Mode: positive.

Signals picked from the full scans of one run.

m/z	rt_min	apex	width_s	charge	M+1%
770.719	17.67	1.7e1	4	-	-
623.618	17.68	3.3e1	8	-	-
574.527	17.68	3.2e1	6	-	-
642.593	17.68	2.9e1	6	-	-
563.523	17.68	2.8e1	3	-	-
413.268	17.68	2.8e1	4	-	-
682.640	17.68	2.6e1	7	-	-
613.542	17.68	2.6e1	5	-	-
730.679	17.68	2.2e1	4	-	-
492.452	17.68	1.6e1	7	-	-
443.325	17.68	1.3e1	5	-	-
147.987	17.68	1.2e1	3	-	-
673.632	17.69	3.0e1	9	-	-
671.613	17.69	2.9e1	9	-	-
520.482	17.69	2.7e1	4	-	-
695.658	17.69	2.2e1	8	-	-
124.089	17.69	1.5e1	5	-	-
616.578	17.70	3.4e1	3	-	-
567.560	17.70	3.1e1	3	-	-
602.559	17.70	2.9e1	5	-	-
655.587	17.70	2.8e1	5	-	-
637.649	17.70	2.8e1	4	-	-
326.878	17.70	2.0e1	6	-	-
721.677	17.70	2.0e1	7	-	-
507.462	17.70	1.6e1	7	-	-
494.474	17.70	1.5e1	6	-	-
569.598	17.70	1.5e1	6	-	-
627.569	17.71	2.4e1	4	-	-
802.794	17.71	2.2e1	4	-	-
782.749	17.71	1.3e1	4	-	-
686.641	17.72	3.4e1	3	-	-
614.565	17.72	3.3e1	5	-	-
548.513	17.72	2.8e1	7	-	-
656.609	17.72	2.6e1	4	-	-
560.512	17.72	2.5e1	6	-	-
568.580	17.72	3.5e1	10	-	-
570.466	17.72	1.7e1	4	-	-
758.761	17.72	1.7e1	4	-	-
102.094	17.72	1.2e1	5	-	-
362.933	17.73	3.6e1	3	-	-
693.666	17.73	3.2e1	4	-	-
675.649	17.73	2.6e1	6	-	-
559.487	17.73	2.2e1	5	-	-
518.459	17.73	1.3e1	6	-	-
663.637	17.74	3.7e1	6	-	-
565.543	17.74	3.1e1	6	-	-
613.555	17.74	2.3e1	5	-	-
835.768	17.74	9.1e0	4	-	-
591.560	17.75	3.4e1	2	-	-
536.519	17.75	3.2e1	9	-	-
707.656	17.75	2.8e1	4	-	-
545.489	17.75	2.2e1	7	-	-
701.671	17.75	2.1e1	4	-	-
517.434	17.75	1.4e1	4	-	-
629.573	17.76	3.2e1	7	-	-
585.519	17.76	2.9e1	4	-	-
724.672	17.76	2.1e1	4	-	-
519.471	17.76	1.7e1	5	-	-
484.481	17.76	1.1e1	8	-	-
550.535	17.77	3.1e1	3	-	-
508.502	17.77	2.3e1	3	-	-
498.508	17.77	1.9e1	3	-	-
250.180	17.77	9.2e0	4	-	-
577.540	17.78	3.4e1	10	-	-
562.527	17.78	3.1e1	4	-	-
602.565	17.78	3.0e1	3	-	-
561.512	17.78	2.8e1	6	-	-
695.638	17.78	1.9e1	5	-	-
331.206	17.78	9.1e0	6	-	-
579.561	17.78	3.5e1	7	-	-
157.085	17.78	1.1e1	8	-	-
524.508	17.79	3.3e1	9	-	-
626.642	17.79	2.6e1	4	-	-
651.655	17.81	3.3e1	4	-	-
761.598	17.81	2.0e1	3	-	-
100.115	17.82	3.1e1	2	-	-
178.994	17.83	2.9e1	5	-	-
283.913	17.83	3.4e1	5	-	-
158.006	17.83	3.4e1	3	-	-
108.966	17.83	2.0e1	6	-	-
130.010	17.84	1.4e1	3	-	-
749.548	17.84	9.1e0	4	-	-
459.739	17.86	1.5e1	4	-	-
117.934	17.87	1.6e1	4	-	-
342.819	17.88	2.7e1	5	-	-
166.990	17.88	1.5e1	4	-	-
139.466	17.88	1.2e1	4	-	-
148.933	17.88	1.5e1	4	-	-
526.695	17.88	1.2e1	2	-	-
293.863	17.89	3.4e1	5	-	-
201.984	17.90	2.6e1	3	-	-
434.711	17.90	2.1e1	10	-	-
153.008	17.90	1.4e1	3	-	-
677.630	17.90	7.1e0	3	-	-
163.994	17.92	2.3e1	2	-	-
304.892	17.93	3.2e1	4	-	-
596.661	17.94	5.1e0	4	-	-
494.820	17.94	3.0e1	7	-	-
155.988	17.94	2.4e1	3	-	-
176.976	17.94	1.7e1	7	-	-
195.993	17.94	7.6e0	6	-	-
110.521	17.95	3.5e1	17	-	-
146.978	17.95	2.8e1	9	-	-
138.997	17.95	2.0e1	5	-	-
513.824	17.95	1.4e1	4	-	-
435.736	17.95	1.1e1	6	-	-
102.508	17.95	9.1e0	3	-	-
253.849	17.96	8.1e0	4	-	-
124.963	17.97	1.5e1	5	-	-
276.896	17.98	2.7e1	4	-	-
109.022	17.98	2.2e1	8	-	-
105.958	17.98	4.1e0	4	-	-
125.476	17.99	1.1e1	6	-	-
126.966	17.99	3.2e1	8	-	-
409.788	17.99	2.1e1	2	-	-
406.790	17.99	1.9e1	5	-	-
248.866	17.99	1.2e1	4	-	-
550.677	17.99	5.1e0	3	-	-
109.524	17.99	4.1e0	9	-	-
115.970	18.00	3.4e1	4	-	-
153.007	18.00	1.4e1	4	-	-
339.830	18.00	4.1e0	4	-	-
341.316	18.00	3.0e0	3	-	-
134.479	18.01	7.1e0	5	-	-
184.989	18.02	2.7e1	5	-	-
480.727	18.02	2.5e1	5	-	-
131.975	18.02	2.1e1	6	-	-
597.653	18.03	2.4e1	6	-	-
155.981	18.03	1.9e1	6	-	-
217.857	18.03	1.1e1	7	-	-
148.472	18.03	1.0e1	5	-	-
145.982	18.03	1.0e1	7	-	-
110.962	18.03	6.1e0	6	-	-
593.654	18.03	5.1e0	5	-	-
256.894	18.04	3.1e1	3	-	-
140.957	18.04	2.0e1	6	-	-
361.801	18.04	1.8e1	7	-	-
199.994	18.04	1.6e1	7	-	-
282.843	18.04	5.1e0	5	-	-
244.871	18.05	2.4e1	4	-	-
365.802	18.05	1.3e1	5	-	-
100.963	18.05	4.1e0	4	-	-
156.974	18.05	3.1e1	4	-	-
140.962	18.05	1.7e1	4	-	-
234.866	18.05	8.1e0	4	-	-
108.968	18.05	7.1e0	4	-	-
158.026	18.05	3.6e0	3	-	-
183.985	18.06	1.8e1	3	-	-
205.437	18.06	5.1e0	5	-	-
509.730	18.07	2.7e1	5	-	-
127.455	18.07	1.3e1	8	-	-
272.886	18.07	8.1e0	3	-	-
464.715	18.07	6.1e0	4	-	-
143.960	18.08	3.0e1	4	-	-
184.987	18.08	2.2e1	7	-	-
361.808	18.08	1.8e1	8	-	-
218.870	18.08	1.5e1	4	-	-
187.964	18.08	1.5e1	5	-	-
103.960	18.08	9.1e0	6	-	-
480.713	18.09	2.6e1	4	-	-
117.938	18.09	2.1e1	4	-	-
136.466	18.09	1.2e1	5	-	-
398.760	18.09	1.0e1	3	-	-
148.971	18.09	9.1e0	3	-	-
158.003	18.10	9.1e0	4	-	-
671.636	18.10	6.1e0	6	-	-
244.876	18.10	2.9e1	4	-	-
117.965	18.11	1.3e1	5	-	-
127.458	18.11	9.1e0	6	-	-
138.998	18.12	1.9e1	5	-	-
601.620	18.12	5.1e0	4	-	-
101.507	18.12	4.1e0	7	-	-
391.269	18.12	4.1e0	5	-	-
238.374	18.13	1.5e1	4	-	-
554.700	18.13	6.1e0	4	-	-
318.801	18.14	3.0e1	12	-	-
288.893	18.14	1.5e1	6	-	-
260.878	18.15	2.4e1	5	-	-
218.873	18.15	1.6e1	5	-	-
125.971	18.15	7.7e0	5	-	-
406.796	18.16	1.7e1	6	-	-
158.007	18.16	9.5e0	6	-	-
151.954	18.16	9.1e0	8	-	-
105.956	18.16	7.1e0	4	-	-
244.873	18.17	2.4e1	4	-	-
172.000	18.17	2.1e1	5	-	-
509.739	18.17	1.8e1	4	-	-
242.884	18.17	7.5e0	4	-	-
109.018	18.17	5.1e0	3	-	-
102.020	18.18	6.1e0	6	-	-
294.849	18.18	5.1e0	7	-	-
169.980	18.19	1.4e1	4	-	-
112.520	18.19	4.1e0	4	-	-
115.971	18.20	2.8e1	12	-	-
289.899	18.20	9.1e0	4	-	-
415.764	18.20	5.1e0	5	-	-
117.936	18.21	2.0e1	7	-	-
305.898	18.21	1.3e1	6	-	-
160.965	18.21	1.1e1	3	-	-
597.651	18.21	1.1e1	4	-	-
